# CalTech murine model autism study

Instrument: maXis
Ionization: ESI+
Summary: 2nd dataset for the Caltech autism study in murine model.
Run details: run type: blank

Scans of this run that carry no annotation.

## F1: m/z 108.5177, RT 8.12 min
87.0048   0.44
96.0072   1.00
98.0136   0.56
98.9579   0.53
104.0116   0.31

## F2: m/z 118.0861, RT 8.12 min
116.9721   0.08
117.0178   0.12
117.9595   0.11
118.0853   1.00

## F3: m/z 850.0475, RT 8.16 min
166.9785   0.11
171.0117   0.07
205.1016   0.06
343.1221   0.07
351.1373   0.07
380.9742   0.10
401.8566   0.07
563.9728   0.07
633.3576   0.07
675.9708   0.12
676.9954   0.08
807.9271   0.07
808.0002   1.00
809.0135   0.27

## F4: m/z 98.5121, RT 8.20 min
87.0049   1.00
96.0086   0.54
97.0081   0.12

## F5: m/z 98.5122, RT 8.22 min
79.0188   0.25
87.0045   0.16
90.9542   0.28
96.0105   1.00

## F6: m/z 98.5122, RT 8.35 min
84.9446   0.21
87.0046   0.90
88.0228   0.20
90.9506   0.20
96.0094   1.00
97.0106   0.28

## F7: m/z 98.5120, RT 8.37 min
87.0040   0.78
96.0094   1.00
97.0092   0.23

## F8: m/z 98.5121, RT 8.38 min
78.0020   0.07
87.0048   0.66
87.0740   0.05
88.0183   0.08
96.0094   1.00
97.0103   0.40

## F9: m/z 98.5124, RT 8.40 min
77.9968   0.43
87.0020   1.00
95.0109   0.52
96.0086   0.97
97.0072   0.51

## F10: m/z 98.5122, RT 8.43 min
80.9707   0.18
82.9959   0.18
87.0042   0.67
87.0947   0.22
88.0057   0.18
89.9490   0.12
90.9476   0.14
95.0105   0.23
96.0098   1.00

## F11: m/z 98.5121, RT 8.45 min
87.0038   1.00
90.9483   0.24
97.0085   0.25

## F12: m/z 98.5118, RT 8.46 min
88.0049   0.75
88.0822   1.00
95.0110   0.45
96.0082   0.84

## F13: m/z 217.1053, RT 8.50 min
80.9462   0.04
126.9695   0.05
151.9364   0.07
157.1269   0.04
169.9446   0.06
171.1361   0.04
172.0955   0.04
174.9481   0.06
186.0974   0.05
192.9693   0.10
193.0399   0.04
193.9441   0.04
193.9962   0.05
217.1050   1.00

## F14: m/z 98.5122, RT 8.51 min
78.0008   0.22
87.0060   0.95
88.0066   0.21
88.9512   0.14
96.0093   1.00

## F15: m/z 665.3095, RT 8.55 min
173.0276   0.07
229.0444   0.05
229.1354   0.05
247.0588   0.09
249.9530   0.06
314.9701   0.06
317.9463   0.05
337.2725   0.18
339.2904   1.00
340.2912   0.33
341.2931   0.07
595.1104   0.06
647.2896   0.14
665.3008   0.16

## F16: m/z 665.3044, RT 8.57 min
234.9747   0.19
247.0594   0.09
254.1450   0.07
309.0268   0.12
311.9153   0.07
336.8145   0.08
337.2736   0.14
339.2857   1.00
340.2875   0.24
475.2882   0.09
620.3945   0.07
647.2935   0.16
648.3058   0.09
665.3074   0.35

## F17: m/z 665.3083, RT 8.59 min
97.1037   0.06
137.0018   0.05
155.0092   0.17
229.0502   0.07
337.2678   0.09
339.2907   1.00
340.2928   0.15
480.8460   0.07
493.2860   0.05
511.3023   0.09
581.9879   0.05
647.2845   0.09
648.2973   0.07
665.3152   0.13

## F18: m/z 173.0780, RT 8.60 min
96.0422   0.07
97.9901   0.06
131.9330   0.08
132.9594   0.03
133.9349   0.06
144.1399   0.09
149.9415   0.14
153.9600   0.05
173.0778   1.00

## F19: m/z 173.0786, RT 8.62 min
149.9393   0.13
151.9367   0.06
163.9698   0.11
168.9820   0.06
173.0790   1.00

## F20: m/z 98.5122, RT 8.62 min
86.0074   0.26
87.0033   1.00
88.0039   0.26
96.0082   0.98

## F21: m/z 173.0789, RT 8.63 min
130.9418   0.04
132.9571   0.05
149.9422   0.11
149.9825   0.04
150.9438   0.05
155.0601   0.03
155.0821   0.03
155.9746   0.03
157.0870   0.06
162.9906   0.04
167.9553   0.02
168.0126   0.04
168.2144   0.03
173.0784   1.00

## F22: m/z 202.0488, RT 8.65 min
87.0317   0.10
113.9618   0.10
133.9783   0.08
136.9505   0.08
143.0841   0.11
149.9581   0.09
156.9721   0.08
157.0074   0.08
161.1012   0.17
162.0087   0.10
179.0351   0.14
180.1267   0.11
183.1207   0.09
202.0497   1.00

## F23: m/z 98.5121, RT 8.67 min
87.0017   0.60
90.9478   0.15
96.0071   1.00

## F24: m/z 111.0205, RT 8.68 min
78.0012   0.10
87.0037   0.67
88.0041   0.24
88.0252   0.08
90.9486   0.07
95.0217   0.08
96.0102   1.00
97.0098   0.39
97.0285   0.10
99.0130   0.31
102.1236   0.09
105.0143   0.17
106.0152   0.68
106.0360   0.07

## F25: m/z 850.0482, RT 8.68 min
268.1314   0.14
299.2575   0.15
319.9208   0.11
451.9526   0.11
458.2793   0.10
544.9573   0.10
555.3581   0.14
563.9681   0.10
675.9965   0.15
676.9878   0.10
766.6895   0.10
808.0038   1.00
809.0114   0.26
850.0517   0.38

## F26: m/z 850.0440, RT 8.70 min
245.9359   0.15
339.2661   0.09
348.1986   0.07
367.1838   0.09
539.1869   0.07
655.9080   0.07
675.9851   0.16
676.9885   0.10
765.9581   0.07
767.3560   0.07
793.5075   0.08
808.0053   1.00
808.9951   0.17
843.3940   0.07

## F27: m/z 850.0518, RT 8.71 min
175.9898   0.18
185.1634   0.09
208.9479   0.11
319.9281   0.09
350.9337   0.10
543.9594   0.15
603.2202   0.10
645.7198   0.11
675.9933   0.12
807.9995   1.00
808.9995   0.21
847.8864   0.11
848.0801   0.10
850.0601   0.31

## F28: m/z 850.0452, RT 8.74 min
117.0639   0.07
204.0824   0.07
227.9340   0.08
229.1627   0.09
315.2780   0.07
362.9364   0.07
406.9843   0.11
417.9407   0.07
435.8371   0.08
675.9887   0.20
808.0090   1.00
808.9960   0.20
812.1652   0.08
850.0391   0.24

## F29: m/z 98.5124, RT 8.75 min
77.9995   0.28
87.0046   0.90
94.9463   0.17
95.0101   0.21
97.0119   1.00

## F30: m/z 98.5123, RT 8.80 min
87.0032   0.69
96.0068   1.00
97.0111   0.26

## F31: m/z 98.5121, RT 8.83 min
90.9464   0.09
96.0084   1.00

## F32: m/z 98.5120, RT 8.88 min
87.0042   1.00
87.0403   0.11
88.1097   0.05
96.0111   0.34
97.0071   0.08

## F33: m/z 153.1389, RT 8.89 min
139.9777   0.07
144.0055   0.17
148.9737   0.07
153.1408   1.00

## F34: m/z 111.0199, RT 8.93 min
87.0039   0.63
88.0071   0.31
96.0095   1.00
97.0122   0.63
97.0288   0.36
98.0154   0.30
99.0121   0.74
99.9485   0.17
100.0123   0.33
102.0345   0.15
105.0145   0.90
106.0144   0.88
107.0151   0.38
109.0221   0.64

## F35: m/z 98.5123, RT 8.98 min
86.0069   0.22
86.9861   0.19
87.0060   1.00
96.0047   0.40
97.0096   0.42

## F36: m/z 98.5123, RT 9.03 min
86.9854   0.15
87.0039   1.00
88.0056   0.49
91.9505   0.14
96.0075   0.42
97.0121   0.21

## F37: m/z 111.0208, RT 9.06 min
86.9881   0.11
87.0063   0.69
90.0354   0.11
91.0091   0.12
96.0098   0.94
97.0106   0.54
99.0142   0.48
100.0104   0.15
101.0157   0.14
105.0086   0.23
106.0143   1.00
107.0112   0.22
108.9597   0.13
109.0205   0.48

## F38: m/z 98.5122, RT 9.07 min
87.0044   1.00
88.0212   0.25
96.0098   0.90

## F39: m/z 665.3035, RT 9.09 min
97.0512   0.11
152.0697   0.11
155.0140   0.18
171.0095   0.18
212.1827   0.15
229.0477   0.32
247.0563   0.13
337.2902   0.11
339.2439   0.15
339.2909   1.00
340.2931   0.25
436.2892   0.12
647.2910   0.23
665.3074   0.26

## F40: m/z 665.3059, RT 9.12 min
129.0501   0.11
155.0090   0.21
203.1067   0.09
309.0153   0.09
337.2708   0.10
339.2890   1.00
340.2927   0.45
341.3240   0.08
405.3049   0.09
632.0628   0.10
647.2997   0.17
648.3066   0.09
649.3082   0.10
665.3069   0.14

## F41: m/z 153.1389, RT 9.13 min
83.0845   0.09
84.0770   0.10
120.9648   0.12
125.1072   0.09
142.9617   0.06
143.9499   0.04
153.1365   1.00

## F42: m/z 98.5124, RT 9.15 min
87.0043   1.00
96.0088   0.46

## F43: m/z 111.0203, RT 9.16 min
87.0047   0.79
87.9848   0.09
88.0033   0.26
88.0327   0.17
94.0001   0.10
96.0101   0.74
97.0091   1.00
99.0122   0.20
100.0094   0.22
105.0163   0.34
106.0161   0.29
107.0117   0.11
108.0171   0.08
109.0193   0.49

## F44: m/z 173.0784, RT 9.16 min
75.0275   0.10
90.9042   0.08
96.0876   0.10
101.0103   0.10
114.9463   0.19
131.9318   0.06
142.9558   0.14
144.9619   0.06
149.9385   0.09
154.9301   0.08
167.9501   0.15
173.0781   1.00

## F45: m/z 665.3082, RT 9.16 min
155.0065   0.13
156.0251   0.11
174.0751   0.11
204.0559   0.14
234.9760   0.19
300.8147   0.13
309.0178   0.15
339.2873   1.00
340.2882   0.39
350.0078   0.10
359.1974   0.14
447.9106   0.11
649.3105   0.12
665.3021   0.17

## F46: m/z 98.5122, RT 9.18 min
87.0052   1.00
96.0096   0.72
97.0091   0.32

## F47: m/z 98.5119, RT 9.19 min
77.9999   0.19
86.0052   0.16
87.0067   0.49
89.9893   0.08
96.0098   1.00
97.0111   0.33

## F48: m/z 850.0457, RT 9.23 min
193.9547   0.06
212.9105   0.06
266.9304   0.05
313.2515   0.07
431.9498   0.11
435.0123   0.05
437.2024   0.06
585.2511   0.06
655.9661   0.09
675.9829   0.05
807.9995   1.00
808.9953   0.12
811.3859   0.06
850.0508   0.29

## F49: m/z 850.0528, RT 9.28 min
136.0386   0.08
234.9614   0.07
247.9324   0.06
277.9552   0.07
352.7474   0.08
421.2774   0.07
609.2065   0.06
675.9721   0.09
770.6720   0.08
807.9326   0.10
808.0043   1.00
809.0009   0.19
847.5867   0.12
850.0490   0.18

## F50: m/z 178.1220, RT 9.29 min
91.0565   0.11
119.0496   0.14
123.0819   0.12
135.9303   0.07
145.0373   0.07
149.0744   0.07
153.9734   0.05
155.0447   0.09
155.9700   0.07
171.9863   0.09
178.1201   1.00

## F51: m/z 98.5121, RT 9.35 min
87.0039   0.48
95.0127   0.23
96.0095   0.56
96.0616   0.10
97.0073   1.00

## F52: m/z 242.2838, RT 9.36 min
113.1315   0.07
115.0558   0.09
118.9623   0.07
140.0021   0.10
158.0135   0.07
177.9807   0.09
193.9533   0.10
198.9065   0.08
200.9670   0.12
202.9897   0.08
224.1031   0.06
229.8353   0.11
238.0379   0.08
242.2863   1.00

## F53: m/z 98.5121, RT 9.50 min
87.0005   0.58
88.0042   0.32
95.0106   0.37
96.0071   1.00

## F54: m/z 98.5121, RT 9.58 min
87.0035   0.61
96.0076   0.28
97.0091   0.35
98.5124   1.00

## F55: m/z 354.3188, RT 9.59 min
111.0620   0.17
121.0310   0.13
147.0851   0.18
160.0275   0.13
171.1388   0.14
178.9778   0.14
184.1024   0.14
230.9949   0.13
268.2555   0.14
313.2964   0.39
314.2999   0.19
331.3017   0.67
332.3149   0.25
354.3215   1.00

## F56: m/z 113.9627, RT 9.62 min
86.0436   0.43
89.9997   1.00
90.9517   0.34
108.9579   0.36
111.0159   0.31
113.9628   0.72

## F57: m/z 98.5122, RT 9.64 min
78.0014   0.25
87.0030   0.30
96.0096   1.00
97.0091   0.14

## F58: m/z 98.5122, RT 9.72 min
87.0021   0.21
89.9522   0.46
96.0116   1.00
97.0098   0.46

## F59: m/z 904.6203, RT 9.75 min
87.0449   0.50
89.0477   0.09
130.1055   0.11
145.0880   0.17
201.0717   0.12
239.0972   0.09
286.2533   0.13
339.9033   0.10
497.0009   0.13
739.6838   0.10
740.3373   0.11
805.5331   0.12
901.4643   0.13
904.6191   1.00

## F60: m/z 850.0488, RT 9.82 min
87.0449   0.20
299.9257   0.07
359.9417   0.11
388.9583   0.08
583.9804   0.07
675.9783   0.17
710.5374   0.07
738.3629   0.07
741.4894   0.09
747.4625   0.07
789.5540   0.09
807.9954   1.00
809.0122   0.22
850.0494   0.49

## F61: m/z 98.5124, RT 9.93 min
78.0018   0.55
78.9979   0.50
87.0028   0.62
88.0248   0.42
96.0089   1.00

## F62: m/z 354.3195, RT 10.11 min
80.9503   0.10
103.0573   0.10
147.0552   0.12
157.0266   0.10
175.0302   0.11
210.9117   0.14
215.1365   0.10
230.1406   0.10
266.1110   0.11
313.2918   0.23
325.6637   0.10
331.3012   0.96
350.3021   0.27
354.3228   1.00

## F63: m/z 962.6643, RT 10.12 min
87.0429   0.56
181.0816   0.07
184.8822   0.09
204.1320   0.10
283.0320   0.07
330.8490   0.10
395.9044   0.09
397.1856   0.09
494.8555   0.08
553.2834   0.07
584.6215   0.08
615.7448   0.08
950.7350   0.08
962.6589   1.00

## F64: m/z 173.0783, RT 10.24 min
101.9864   0.12
112.9462   0.10
131.9287   0.11
167.9551   0.10
169.9457   0.08
173.0750   1.00

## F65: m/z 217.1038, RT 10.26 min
135.9259   0.05
137.0776   0.10
153.9221   0.08
169.9493   0.07
170.0717   0.05
217.1024   1.00

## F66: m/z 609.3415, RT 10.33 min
87.0438   0.09
117.0587   0.06
123.0783   0.06
136.0104   0.08
167.1038   0.08
213.1436   0.06
242.2887   0.06
286.8429   0.06
299.0659   0.07
368.1795   0.08
575.3269   0.08
607.1544   0.07
607.3499   0.07
609.3377   1.00

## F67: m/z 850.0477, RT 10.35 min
245.9314   0.09
383.9493   0.07
433.3152   0.07
543.9631   0.10
558.2098   0.09
685.6486   0.07
801.4432   0.08
808.0048   1.00
809.0054   0.32
811.2477   0.08
846.5654   0.07
846.6321   0.07
847.5014   0.07
850.0484   0.22

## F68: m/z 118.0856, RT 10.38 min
108.9574   0.06
118.0857   1.00

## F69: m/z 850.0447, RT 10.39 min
87.0452   0.07
184.0797   0.07
523.9702   0.08
543.9631   0.07
675.9808   0.11
676.9979   0.08
714.8859   0.07
808.0038   1.00
808.9328   0.08
809.0029   0.36
810.0211   0.10
846.5643   0.07
847.5944   0.09
850.0460   0.45

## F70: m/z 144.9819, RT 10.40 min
121.8607   0.04
121.9650   1.00
122.9705   0.05
126.0797   0.08
131.9621   0.07
144.9811   0.73

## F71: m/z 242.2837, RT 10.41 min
133.9738   0.08
160.9703   0.06
173.9196   0.06
208.0131   0.05
223.1923   0.11
242.2814   1.00

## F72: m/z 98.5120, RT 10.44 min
87.0031   0.52
94.0413   0.16
96.0094   1.00
96.0775   0.13
97.0089   0.62

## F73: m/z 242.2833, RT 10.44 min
123.0798   0.11
164.9236   0.05
184.0998   0.07
184.8832   0.04
201.2000   0.13
209.1495   0.05
218.9743   0.06
227.2107   0.11
238.8666   0.08
242.2814   1.00

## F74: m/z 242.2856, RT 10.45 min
115.9572   0.07
124.1121   0.07
150.0795   0.05
156.0997   0.07
169.0784   0.13
200.9682   0.14
215.0244   0.08
223.2083   0.06
226.9421   0.08
240.2243   0.05
242.2860   1.00

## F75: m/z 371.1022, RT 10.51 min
91.0578   0.17
113.0802   0.11
121.0305   0.38
169.1422   0.12
189.1294   0.13
283.0226   0.14
287.0053   0.23
300.0682   0.12
333.2921   0.15
355.0654   1.00
356.0565   0.12
369.2398   0.10
369.2674   0.10
371.1068   0.22

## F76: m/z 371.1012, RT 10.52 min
77.0065   0.58
95.0164   0.41
121.0347   0.45
127.0986   0.38
147.0831   0.38
153.1371   0.39
285.0024   0.35
286.0098   0.35
293.2764   0.38
349.8130   0.36
355.0692   1.00
356.0693   0.39
357.0710   0.45
369.2171   0.35

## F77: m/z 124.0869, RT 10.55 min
100.0331   0.14
124.0869   1.00

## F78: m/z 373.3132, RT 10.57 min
99.0618   0.18
103.0218   0.11
121.0327   0.11
131.0844   0.10
141.9791   0.11
162.0533   0.12
291.1884   0.08
293.7081   0.11
307.8131   0.09
313.2519   0.09
335.2952   0.08
357.0381   0.08
367.2051   0.08
373.3129   1.00

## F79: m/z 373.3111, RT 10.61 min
104.0146   0.08
115.0583   0.10
119.0482   0.10
149.0981   0.08
173.1327   0.08
179.1195   0.08
233.1430   0.08
314.2343   0.06
317.7592   0.18
329.2480   0.08
353.2756   0.06
354.1962   0.07
368.8040   0.11
373.3143   1.00

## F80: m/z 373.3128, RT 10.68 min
205.1133   0.10
221.1561   0.09
256.1296   0.07
257.2122   0.10
265.7828   0.09
268.2731   0.11
293.2955   0.10
313.2997   0.08
332.0586   0.09
348.8362   0.08
354.3312   0.11
355.0488   0.08
371.2777   0.09
373.3164   1.00

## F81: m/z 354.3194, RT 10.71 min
77.0237   0.11
82.0721   0.12
131.0888   0.09
147.0858   0.19
161.0124   0.12
230.1398   0.11
231.1200   0.10
315.2766   0.15
331.3007   0.62
332.1928   0.14
332.2964   0.21
335.2520   0.10
349.3091   0.33
354.3152   1.00

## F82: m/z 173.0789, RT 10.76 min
92.9675   0.05
108.9590   0.06
111.9440   0.04
146.9561   0.09
148.9426   0.08
149.9261   0.05
157.1240   0.06
173.0790   1.00

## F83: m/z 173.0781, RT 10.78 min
130.0513   0.06
143.9673   0.03
149.9455   0.05
149.9649   0.05
155.9656   0.06
167.9622   0.07
173.0775   1.00

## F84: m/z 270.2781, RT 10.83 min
85.0647   0.10
110.1069   0.14
112.1188   0.10
135.0157   0.10
140.9997   0.08
158.9792   0.08
159.1000   0.07
170.9145   0.09
179.1628   0.08
197.0408   0.07
213.2339   0.11
214.1210   0.05
234.0257   0.08
270.2816   1.00

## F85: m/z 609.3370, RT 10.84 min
115.0759   0.04
123.0413   0.06
157.1240   0.06
210.0803   0.04
269.2693   0.04
308.0147   0.05
354.0703   0.05
392.0405   0.07
402.0664   0.05
407.1716   0.05
421.1932   0.05
481.2492   0.05
507.9697   0.05
609.3378   1.00

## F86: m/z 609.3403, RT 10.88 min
83.0486   0.05
172.9769   0.06
177.1259   0.06
238.9254   0.07
263.2569   0.08
283.2642   0.07
335.1263   0.06
530.9791   0.07
544.7244   0.07
566.8879   0.07
606.3926   0.06
606.5516   0.10
607.3320   0.11
609.3376   1.00

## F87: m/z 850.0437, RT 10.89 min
121.0993   0.08
137.0594   0.08
173.9947   0.08
245.9231   0.08
298.0258   0.09
565.3797   0.08
675.9763   0.20
679.9028   0.08
693.9908   0.10
807.7904   0.09
807.9971   1.00
809.0024   0.24
847.5937   0.15
850.0405   0.35

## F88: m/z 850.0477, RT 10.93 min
184.0689   0.06
299.2618   0.06
337.9517   0.06
385.3865   0.05
451.9855   0.08
563.9767   0.06
577.9705   0.06
673.1221   0.05
742.7617   0.06
808.0001   1.00
809.0085   0.13
846.5876   0.11
848.1891   0.05
850.0450   0.23

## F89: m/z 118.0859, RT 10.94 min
76.9327   0.04
118.0863   1.00

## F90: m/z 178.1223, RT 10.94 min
97.0960   0.07
118.0609   0.11
119.0498   0.22
122.0607   0.09
132.9128   0.08
153.9359   0.07
161.0783   0.06
178.1244   1.00

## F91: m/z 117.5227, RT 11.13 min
116.9725   1.00
117.9594   0.77
